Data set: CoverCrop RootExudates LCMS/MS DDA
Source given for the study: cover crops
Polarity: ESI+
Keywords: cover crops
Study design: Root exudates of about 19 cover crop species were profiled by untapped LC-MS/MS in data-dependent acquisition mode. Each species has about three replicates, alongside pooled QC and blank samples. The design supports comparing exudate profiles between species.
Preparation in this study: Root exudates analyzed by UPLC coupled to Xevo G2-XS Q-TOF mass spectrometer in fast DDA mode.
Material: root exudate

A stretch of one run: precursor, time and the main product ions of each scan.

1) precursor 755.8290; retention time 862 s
<pre>
165.9510 7
288.1583 6
325.2266 7
482.3903 5
483.3582 6
666.8073 23
674.9797 6
711.3967 5
715.4510 7
755.8342 100
</pre>

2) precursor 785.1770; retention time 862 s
<pre>
96.9228 7
143.8679 5
262.2038 5
411.1770 5
481.3523 16
508.4988 8
511.4102 8
547.3454 6
573.5191 5
650.4511 6
702.1169 5
726.9470 5
766.4213 8
785.1840 100
</pre>

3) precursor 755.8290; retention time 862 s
<pre>
111.1148 11
151.0190 11
181.9568 18
219.1385 27
249.1753 15
268.1594 14
433.9411 42
506.3182 11
603.9034 12
619.6118 11
653.7813 14
751.0628 29
753.5756 24
755.8304 100
</pre>

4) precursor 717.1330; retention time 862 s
<pre>
175.1338 5
261.1098 11
331.2057 8
387.4195 10
417.3999 5
427.1624 7
434.2701 5
447.2901 8
461.2997 6
504.3175 10
578.6714 6
621.9816 7
660.1469 8
679.4667 6
717.1334 100
</pre>

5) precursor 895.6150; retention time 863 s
<pre>
205.1883 4
297.0781 4
445.2611 4
448.3062 4
523.3726 4
723.4899 5
723.5485 9
808.4990 5
811.5805 5
812.5789 4
836.9210 5
895.6135 100
</pre>

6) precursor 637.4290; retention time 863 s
<pre>
93.0735 100
109.1024 34
173.1422 36
207.2137 47
215.1464 57
309.0749 36
371.1684 40
374.9899 34
389.2499 36
509.3595 34
569.7297 34
593.3464 94
597.4504 49
605.5463 36
609.3946 62
616.4042 40
</pre>

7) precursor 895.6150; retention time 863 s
<pre>
269.7012 5
298.2533 3
376.0213 3
413.1735 3
417.2570 3
535.3250 4
609.0795 4
627.0262 4
661.4288 5
664.4183 4
691.4777 8
707.1373 7
751.7729 4
811.6205 4
812.1178 4
849.5092 4
895.6140 100
</pre>

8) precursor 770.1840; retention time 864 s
<pre>
82.9450 4
175.1393 9
526.8601 4
561.3168 4
580.3447 5
649.4285 4
685.0128 5
685.4541 4
685.4667 8
696.7617 4
711.6794 7
726.4616 4
770.1759 100
</pre>

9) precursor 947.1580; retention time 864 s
<pre>
626.3862 5
639.9504 5
713.6534 5
775.4717 5
864.9460 13
919.5699 5
938.1493 5
947.1460 100
</pre>

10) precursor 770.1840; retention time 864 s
<pre>
111.0951 7
333.3157 8
381.1490 7
512.1713 7
582.3731 7
589.9798 9
684.5730 9
697.5253 9
720.9905 7
765.3722 7
770.1782 100
</pre>

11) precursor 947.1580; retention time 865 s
<pre>
456.7948 4
663.4883 4
713.4354 5
747.1684 5
777.6697 5
862.9419 4
901.7362 5
918.6564 5
925.0031 12
947.1464 100
</pre>

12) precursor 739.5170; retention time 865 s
<pre>
147.0072 100
232.1357 83
310.6967 69
317.0841 62
320.1995 72
338.3350 79
592.8668 76
692.1131 62
693.4637 83
710.8150 100
721.8049 66
</pre>
